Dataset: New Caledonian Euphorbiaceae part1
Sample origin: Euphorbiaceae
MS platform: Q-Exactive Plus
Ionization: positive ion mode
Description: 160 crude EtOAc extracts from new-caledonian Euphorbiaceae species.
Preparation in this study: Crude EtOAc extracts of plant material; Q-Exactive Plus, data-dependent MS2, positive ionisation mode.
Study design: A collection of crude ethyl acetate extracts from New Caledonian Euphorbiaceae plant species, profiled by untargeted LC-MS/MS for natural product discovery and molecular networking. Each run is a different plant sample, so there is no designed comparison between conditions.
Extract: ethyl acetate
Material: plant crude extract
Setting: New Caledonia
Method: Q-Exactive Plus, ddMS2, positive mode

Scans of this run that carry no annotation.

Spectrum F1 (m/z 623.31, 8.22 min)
434.242 3
448.217 2
460.220 6
461.228 13
462.235 17
463.238 4
474.237 5
475.241 2
488.252 4
506.219 3
533.249 2
534.254 13
535.257 4
548.272 3
561.288 7
562.288 100
563.291 39
564.294 3
576.267 3
594.275 10
595.279 4
623.312 18

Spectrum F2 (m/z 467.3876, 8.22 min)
57.070 20
67.055 27
69.070 22
71.086 10
81.070 84
83.086 14
93.070 19
95.086 100
97.101 11
105.070 16
107.086 31
109.101 71
119.085 20
121.101 30
123.117 37
133.101 23
135.116 28
137.132 65
145.101 14
147.117 17
149.132 18
159.117 16
161.132 14
173.132 12
175.148 10
187.148 10
189.163 10
227.179 11

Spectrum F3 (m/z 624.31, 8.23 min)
435.245 2
449.221 2
460.221 3
461.227 8
462.232 13
463.238 13
464.243 2
474.237 2
475.239 5
489.256 3
507.222 3
534.254 3
535.257 13
536.259 2
549.275 2
561.285 5
562.289 14
563.291 100
564.294 23
577.270 3
594.273 2
595.278 10
596.281 2
624.314 13

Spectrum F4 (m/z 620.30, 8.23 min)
433.239 2
459.215 5
460.224 8
461.232 13
473.232 5
487.249 3
492.252 2
505.217 3
533.250 11
547.269 2
561.284 100
575.263 3
593.272 9

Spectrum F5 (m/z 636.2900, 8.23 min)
447.221 10
459.215 8
463.209 5
473.233 22
475.211 41
476.217 22
477.227 19
485.233 11
489.232 6
499.212 5
503.209 6
503.245 9
517.222 5
531.232 8
533.256 5
535.230 18
549.279 10
559.270 100
561.269 6
563.267 6
564.274 4
575.265 11
576.270 9
577.280 41
578.285 8
587.264 23
619.290 9
636.294 4

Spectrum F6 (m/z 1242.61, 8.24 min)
459.215 2
460.223 4
461.231 6
462.237 2
473.233 3
533.250 5
561.285 80
562.288 40
563.291 3
575.264 2
589.280 2
593.271 9
594.274 4
621.306 100
622.309 58
623.312 5

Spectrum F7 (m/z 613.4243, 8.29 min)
67.055 35
69.070 23
81.070 89
93.070 67
95.050 57
95.086 58
105.070 61
107.086 72
109.101 53
119.086 94
121.101 71
123.117 25
131.086 48
133.101 79
135.117 47
143.086 34
145.101 100
147.117 39
157.101 52
159.117 48
161.096 30
169.101 26
171.117 40
173.133 41
183.116 25
195.117 23
197.132 33
209.132 39

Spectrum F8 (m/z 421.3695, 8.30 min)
55.055 40
57.071 82
69.071 100
71.086 65
81.070 63
83.050 98
83.086 77
85.102 41
93.070 28
95.086 100
97.102 54
107.086 37
109.101 67
111.117 37
119.086 34
121.101 42
123.081 28
123.117 33
133.101 37
137.060 76
139.075 32
147.117 35
155.070 38
161.096 54
161.132 33
175.112 37
189.128 37
375.362 57

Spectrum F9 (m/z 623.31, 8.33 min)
434.243 3
460.222 5
461.230 11
462.237 16
463.240 4
474.238 4
488.255 3
534.254 9
535.257 3
548.274 2
561.288 8
562.290 100
563.293 39
564.295 3
576.270 2
594.278 4
623.315 6

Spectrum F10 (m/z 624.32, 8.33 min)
435.246 2
461.228 7
462.234 12
463.240 13
475.242 3
489.258 3
534.256 3
535.258 9
536.260 2
549.276 2
561.287 5
562.291 14
563.293 100
564.296 25
577.273 2
595.282 4
624.317 5

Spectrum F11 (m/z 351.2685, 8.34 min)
55.055 19
67.055 23
69.070 68
81.070 64
93.070 62
95.050 29
95.086 85
97.065 20
105.070 82
107.086 65
109.101 64
119.086 100
121.101 59
123.117 23
131.086 47
133.101 70
135.117 24
143.086 28
145.101 58
147.117 43
157.101 49
159.117 37
161.096 58
161.133 29
171.117 34
173.133 29
175.148 28
185.133 24

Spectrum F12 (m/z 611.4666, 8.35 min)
55.055 18
67.055 43
69.070 22
79.055 31
81.070 70
83.086 21
91.055 19
93.070 52
95.086 61
105.070 38
107.086 43
109.101 35
119.086 40
121.101 38
131.086 25
133.101 39
135.117 23
145.101 31
147.117 30
157.101 19
159.117 35
161.133 21
171.117 26
173.133 27
185.132 21
199.148 15
311.294 100
312.298 35

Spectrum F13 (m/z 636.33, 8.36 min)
434.248 2
447.218 4
459.215 4
460.225 11
461.233 21
462.238 9
473.236 7
474.240 4
487.253 4
488.256 3
517.263 3
518.261 3
519.233 3
533.252 13
534.256 9
535.266 6
536.264 3
559.271 12
561.287 100
562.291 70
563.301 32
564.306 17
587.266 2
589.283 4
590.285 3
607.290 7
608.293 5
636.328 29

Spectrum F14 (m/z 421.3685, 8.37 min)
55.055 48
57.071 85
69.070 92
71.086 66
81.070 55
83.050 100
83.086 87
85.102 34
93.070 26
95.086 78
97.102 56
107.086 32
109.101 61
111.117 33
119.086 29
121.101 29
123.080 28
123.117 29
137.060 64
139.075 35
151.075 30
155.070 36
161.096 53
175.112 39
179.107 27
189.127 33
375.362 66
403.357 35

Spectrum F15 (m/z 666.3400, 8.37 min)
459.215 8
460.220 7
472.228 3
473.235 43
474.238 25
475.248 4
485.235 14
486.245 9
487.261 5
488.256 3
500.218 3
503.246 7
504.253 4
513.232 4
514.233 4
515.245 8
516.249 5
531.240 17
532.244 12
559.236 3
577.322 3
587.303 100
588.306 91
589.310 11
615.298 18
616.301 16
647.328 3
648.328 3

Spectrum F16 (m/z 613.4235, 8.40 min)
67.055 28
69.070 21
81.070 67
93.070 71
95.086 40
105.070 75
107.086 57
109.101 44
119.086 100
121.101 67
131.085 42
133.101 68
135.117 33
143.085 28
145.101 94
147.117 42
157.101 57
159.116 51
169.101 26
171.116 49
173.132 42
183.117 30
185.132 29
195.117 22
197.132 33
199.148 23
209.132 28
211.148 25

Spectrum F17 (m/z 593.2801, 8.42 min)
420.234 5
421.241 5
475.253 3
488.223 4
503.247 100
504.250 19
505.225 2
521.290 3
549.290 30
550.293 7
565.287 6
593.281 4

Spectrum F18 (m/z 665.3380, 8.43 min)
422.248 5
459.218 7
473.238 31
474.241 5
476.225 4
477.230 3
485.237 13
486.211 3
486.240 3
487.263 5
499.217 11
503.250 20
504.247 3
513.232 4
515.249 11
517.229 8
531.244 14
532.249 3
559.235 6
577.322 15
587.307 100
588.310 21
615.301 28
616.305 5
619.330 5
633.308 4
647.327 7
665.337 4

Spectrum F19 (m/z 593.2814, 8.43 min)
420.234 6
421.241 7
422.244 3
475.254 4
476.259 3
488.224 4
503.249 100
504.252 59
505.254 6
521.304 4
522.308 2
549.291 28
550.294 19
565.287 5
566.290 4
593.281 4

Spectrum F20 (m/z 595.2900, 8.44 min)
421.239 6
422.244 6
476.258 4
477.264 2
489.227 4
503.248 12
504.252 100
505.255 36
506.246 3
522.295 4
549.290 2
550.294 29
551.297 12
566.291 6
567.294 2

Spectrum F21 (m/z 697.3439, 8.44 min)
81.071 3
95.087 3
105.071 4
107.086 3
121.102 3
311.297 6
433.244 3
447.219 3
459.221 7
460.227 12
461.236 18
462.241 3
473.237 7
487.253 5
492.259 4
505.223 5
515.250 2
517.267 3
533.259 27
534.261 5
547.277 3
575.269 5
592.273 4
593.280 22
594.285 5
637.322 100
638.325 25
697.343 44

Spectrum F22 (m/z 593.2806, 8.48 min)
81.070 3
85.076 6
93.070 2
95.086 3
107.086 3
109.101 2
121.101 2
133.101 2
147.044 2
311.294 7
420.229 4
421.237 6
452.218 2
475.250 3
488.222 3
492.204 2
503.243 100
504.246 19
505.221 3
521.298 5
549.285 28
550.289 6
565.279 6
593.276 5

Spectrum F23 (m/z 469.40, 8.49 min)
55.055 17
57.070 20
69.070 66
81.070 61
83.086 41
93.070 24
95.086 100
97.101 22
105.070 22
107.085 54
109.101 99
119.085 34
121.101 62
123.117 46
133.101 41
135.117 47
137.132 28
145.101 22
147.116 44
149.132 39
159.116 21
161.132 33
163.148 35
173.132 18
175.148 42
177.163 21
187.147 27
189.163 20

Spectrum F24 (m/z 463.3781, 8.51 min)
55.055 6
57.070 45
69.070 28
71.086 42
81.070 20
83.086 22
85.101 25
93.070 6
95.086 21
97.101 18
99.044 6
107.086 7
109.065 14
109.101 12
111.117 12
121.101 6
123.080 13
123.117 6
125.060 16
127.075 45
137.059 5
137.096 6
139.075 100
149.059 5
151.075 9
177.091 18
347.330 8
417.371 10

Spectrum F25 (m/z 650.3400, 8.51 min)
433.239 4
446.206 2
447.214 3
459.215 5
460.223 13
461.231 23
462.236 10
473.232 7
474.237 5
487.250 4
488.255 3
492.260 2
505.216 3
515.240 2
517.259 3
533.254 20
534.257 13
575.263 3
576.266 2
589.316 100
590.319 78
591.323 9
593.274 14
594.278 9
617.311 2
622.348 2
650.340 30

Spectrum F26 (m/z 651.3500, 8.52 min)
434.243 3
448.220 2
460.224 6
461.230 13
462.237 16
463.241 4
473.235 2
474.239 5
488.254 3
493.259 2
506.225 3
516.248 2
518.264 2
533.256 4
534.259 18
535.262 5
548.271 2
562.335 2
576.268 3
589.321 6
590.322 100
591.325 36
592.329 3
594.280 13
595.283 5
622.353 2
651.347 14

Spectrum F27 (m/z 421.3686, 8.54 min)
55.055 17
57.071 33
69.070 42
71.086 21
81.070 33
83.086 39
85.102 12
95.086 36
97.102 27
107.086 9
109.101 27
111.117 15
121.101 10
123.081 15
123.117 17
137.060 9
139.075 100
141.055 16
151.075 10
153.091 19
165.091 10
167.106 10
179.107 14
181.122 19
193.122 13
195.138 26
207.138 27
403.357 29

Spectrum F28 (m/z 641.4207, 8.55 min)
69.071 20
79.055 19
81.070 45
93.070 53
95.086 36
105.070 47
107.086 50
109.102 38
117.070 23
119.086 69
121.102 94
131.086 24
133.101 43
135.117 28
143.086 24
145.101 61
147.117 24
149.096 100
157.101 47
159.117 35
167.107 21
171.117 27
173.133 32
183.117 21
197.133 20
209.133 21
215.143 52
233.154 21

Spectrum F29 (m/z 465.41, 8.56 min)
57.071 40
63.965 21
63.969 30
69.071 57
71.086 22
81.070 98
83.086 29
89.060 23
93.070 36
95.086 100
97.102 24
105.070 22
107.086 52
109.102 83
119.086 31
121.102 56
123.117 37
133.101 37
135.117 42
139.076 23
145.101 32
147.117 42
149.133 36
159.117 33
161.133 37
163.148 29
173.133 25
201.165 23

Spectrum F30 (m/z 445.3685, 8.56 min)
55.055 26
57.071 70
64.007 42
69.071 100
71.086 42
81.071 63
83.086 61
85.102 25
93.070 38
95.086 73
97.102 44
105.070 31
107.086 43
109.102 52
119.050 51
119.086 34
121.102 32
123.117 26
133.102 31
135.117 31
139.076 59
151.076 24
159.117 30
165.091 74
171.117 34
177.091 42
185.132 22
203.107 24

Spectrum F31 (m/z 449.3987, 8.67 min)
55.055 15
57.070 40
69.070 35
71.086 35
81.070 15
83.086 52
85.102 20
95.086 23
97.101 57
109.101 24
111.081 16
111.117 16
119.086 20
123.044 18
123.117 16
135.117 23
137.096 42
139.075 100
151.111 34
165.091 51
165.127 26
179.143 33
193.158 23
207.174 17
347.294 23
403.394 74
404.397 15
431.388 49

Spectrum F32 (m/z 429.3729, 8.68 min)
57.071 44
69.070 57
71.086 48
81.070 100
83.086 29
85.102 32
93.070 22
95.086 98
97.102 30
107.086 37
109.101 49
111.117 20
121.101 27
123.117 28
133.101 23
135.117 26
145.101 23
147.117 22
149.132 23
157.101 26
159.117 44
163.112 29
165.091 63
173.132 21
175.112 58
393.351 29
411.362 55
429.372 79

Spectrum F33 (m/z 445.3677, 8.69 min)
55.055 24
57.071 60
67.055 13
69.070 84
71.086 42
81.070 50
83.086 63
85.102 24
93.070 23
95.086 52
97.101 44
107.086 25
109.101 29
111.081 15
111.117 20
121.101 19
123.117 13
135.117 14
137.060 22
139.075 100
149.096 10
149.133 22
151.075 18
163.148 14
165.055 25
165.091 49
203.107 11
417.370 9

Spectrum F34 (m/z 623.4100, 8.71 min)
67.055 30
69.071 14
81.070 20
93.070 26
95.050 76
95.086 18
105.070 30
107.086 27
109.065 16
109.102 22
119.086 51
121.102 60
131.086 29
133.102 32
135.117 14
143.086 15
145.101 46
147.117 16
149.096 77
157.102 26
159.081 100
159.117 16
161.096 26
167.107 16
171.117 16
173.133 23
183.117 15
215.143 49

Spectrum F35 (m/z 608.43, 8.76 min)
69.071 21
81.071 41
93.071 47
95.050 32
95.086 34
105.071 56
107.086 55
109.102 37
119.086 87
121.102 68
131.086 38
133.102 87
135.117 37
143.086 29
145.102 100
147.117 26
157.102 53
159.118 43
169.102 24
171.118 32
173.133 36
175.149 21
183.118 24
185.133 24
187.149 25
195.118 19
197.133 29
209.133 25

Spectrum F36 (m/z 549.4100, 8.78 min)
69.071 28
81.070 52
93.070 60
95.050 37
95.086 53
105.070 57
107.086 71
109.102 57
119.086 94
121.101 81
123.117 40
131.086 35
133.101 85
135.117 55
143.086 28
145.101 100
147.117 37
157.101 62
159.117 48
169.101 27
171.117 38
173.132 43
175.148 27
183.117 28
185.132 26
187.148 32
197.133 31
209.132 32

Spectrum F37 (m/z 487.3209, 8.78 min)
67.055 19
69.070 27
81.070 43
93.070 32
95.050 69
95.086 39
105.070 55
107.086 39
109.102 31
119.086 69
121.101 37
131.086 43
133.101 67
135.080 19
135.117 28
143.086 27
145.101 100
147.081 29
147.117 25
157.101 53
159.117 41
161.096 26
171.117 28
173.133 37
183.117 19
185.132 22
195.117 20
209.132 21

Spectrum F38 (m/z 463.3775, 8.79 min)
55.055 10
57.070 33
69.070 28
71.050 10
71.086 16
81.070 20
83.086 22
85.101 8
93.070 8
95.086 22
97.101 19
107.085 9
109.101 15
111.117 8
121.101 9
123.117 8
125.060 21
127.039 15
135.117 8
137.059 29
139.075 13
151.075 11
165.054 16
165.091 100
167.069 14
177.091 25
179.071 11
283.263 8

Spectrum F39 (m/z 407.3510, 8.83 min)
55.055 12
57.071 27
64.024 20
64.027 9
67.055 9
69.071 33
71.086 20
81.070 39
83.086 30
85.102 9
93.070 11
95.086 43
97.102 21
99.044 100
107.086 17
109.101 26
111.117 13
121.101 16
123.117 15
125.060 89
133.102 14
137.060 10
141.055 13
147.117 12
159.117 8
161.132 8
175.112 12
389.341 10

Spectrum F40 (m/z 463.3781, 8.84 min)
55.055 13
57.071 35
69.070 41
71.086 25
81.070 15
83.086 30
85.101 13
95.086 12
97.101 20
107.085 9
109.101 9
111.117 12
125.060 9
137.060 25
139.075 43
149.096 11
151.075 18
165.055 23
165.091 13
167.070 15
177.091 100
179.070 23
181.086 9
193.086 11
399.362 13
403.357 15
417.371 13
445.367 28

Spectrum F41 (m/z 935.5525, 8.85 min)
69.070 8
83.086 4
489.189 5
505.223 6
515.205 6
533.218 44
534.223 10
537.255 7
538.259 5
543.202 12
547.192 6
548.204 6
551.228 17
552.232 5
561.213 100
562.217 22
563.228 29
564.231 6
569.240 8
579.223 47
580.226 9
589.207 15
597.233 6
607.218 42
608.222 9
621.233 10
639.244 18
640.247 5

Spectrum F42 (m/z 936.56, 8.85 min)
69.070 10
505.225 9
515.205 8
533.218 50
534.222 27
537.254 7
538.257 7
543.203 14
544.204 8
545.218 7
548.203 7
551.228 18
552.233 13
561.213 100
562.216 54
563.227 35
564.232 15
569.238 8
579.223 45
580.226 27
589.209 16
590.211 7
597.233 8
607.218 43
608.221 24
621.233 11
639.245 17
640.248 11

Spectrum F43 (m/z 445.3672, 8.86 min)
55.055 25
57.071 68
69.071 77
71.086 46
81.071 38
83.086 58
85.102 26
93.071 17
95.086 37
97.102 44
107.086 22
109.102 27
111.117 23
121.102 18
123.117 13
135.117 15
137.060 38
139.076 82
149.097 18
149.133 13
151.076 30
165.055 34
165.092 29
177.092 100
179.071 55
203.107 12
403.359 13
417.374 12

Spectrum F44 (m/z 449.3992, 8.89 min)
55.055 26
57.071 67
69.070 60
71.086 55
81.070 33
83.086 75
85.102 28
95.086 36
97.102 72
109.101 30
111.117 29
119.086 26
121.102 22
135.117 28
137.096 45
139.075 100
151.112 29
153.091 27
165.091 60
165.128 28
179.107 22
179.143 33
187.075 30
193.159 24
225.091 29
347.293 22
403.393 79
431.389 68

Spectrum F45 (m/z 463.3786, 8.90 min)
55.055 19
57.071 42
64.040 18
69.070 45
71.086 36
81.070 21
83.086 39
85.102 19
95.086 15
97.101 27
107.086 11
111.117 14
125.060 15
137.060 32
139.075 48
149.096 16
151.075 24
153.054 13
165.054 30
165.091 14
167.070 18
177.091 100
179.070 34
181.086 10
193.086 17
403.357 18
417.373 19
445.368 35

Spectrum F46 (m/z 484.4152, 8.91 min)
55.055 17
64.042 24
67.055 20
69.071 69
70.066 13
81.070 100
83.086 11
84.081 12
93.070 42
95.086 59
105.070 21
107.086 38
108.081 10
109.101 39
110.097 64
119.086 24
121.101 26
123.117 15
133.101 17
135.117 29
145.101 10
147.117 16
149.133 13
150.127 12
159.117 14
161.132 16
178.159 12
452.393 20

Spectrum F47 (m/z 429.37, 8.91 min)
55.055 5
57.071 20
69.070 12
71.086 15
81.070 9
83.086 9
85.102 8
93.070 3
95.086 11
97.102 6
107.086 4
109.101 6
121.101 3
123.117 3
137.096 7
139.076 4
149.096 9
151.075 3
163.112 11
164.083 9
165.091 100
166.094 10
175.112 6
177.091 19
191.107 15
203.107 5
205.122 14
219.137 4

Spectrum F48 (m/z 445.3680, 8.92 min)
55.055 18
57.071 45
67.055 11
69.071 65
71.086 31
81.070 44
83.086 54
85.102 17
93.070 22
95.086 45
97.102 39
107.086 26
109.102 24
111.081 13
111.117 22
121.101 16
123.117 13
135.117 18
137.060 11
139.075 100
149.132 19
151.075 13
163.148 12
165.055 22
165.091 24
177.091 7
203.106 7
307.300 8

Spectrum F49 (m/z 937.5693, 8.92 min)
404.199 8
499.234 10
500.243 9
511.226 8
526.224 6
527.268 13
528.274 7
533.218 14
537.251 65
538.255 16
541.245 15
555.261 35
556.266 7
561.212 6
562.216 7
571.256 96
572.263 100
573.268 16
581.240 24
582.246 7
593.241 8
599.251 71
600.255 17
613.266 7
615.283 12
640.253 7
641.260 16
659.271 10

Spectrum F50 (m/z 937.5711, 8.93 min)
404.198 7
499.235 8
500.242 9
511.228 8
526.225 5
527.271 11
528.273 9
533.218 6
537.251 50
538.255 29
541.246 14
542.249 6
554.253 5
555.261 31
556.265 14
571.257 73
572.263 100
573.267 38
581.241 16
582.246 11
599.251 54
600.255 32
615.283 8
616.287 5
640.254 5
641.261 13
642.265 6
659.272 6

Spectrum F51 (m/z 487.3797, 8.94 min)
55.055 17
57.071 35
69.071 44
71.086 28
81.071 18
83.086 33
85.102 14
95.086 27
97.102 18
109.102 16
135.081 20
137.060 10
149.096 14
157.101 11
161.096 10
163.076 16
165.091 100
171.117 15
175.076 21
175.112 19
177.091 19
185.133 10
189.091 17
189.127 10
191.107 13
203.107 23
205.122 10
231.139 11
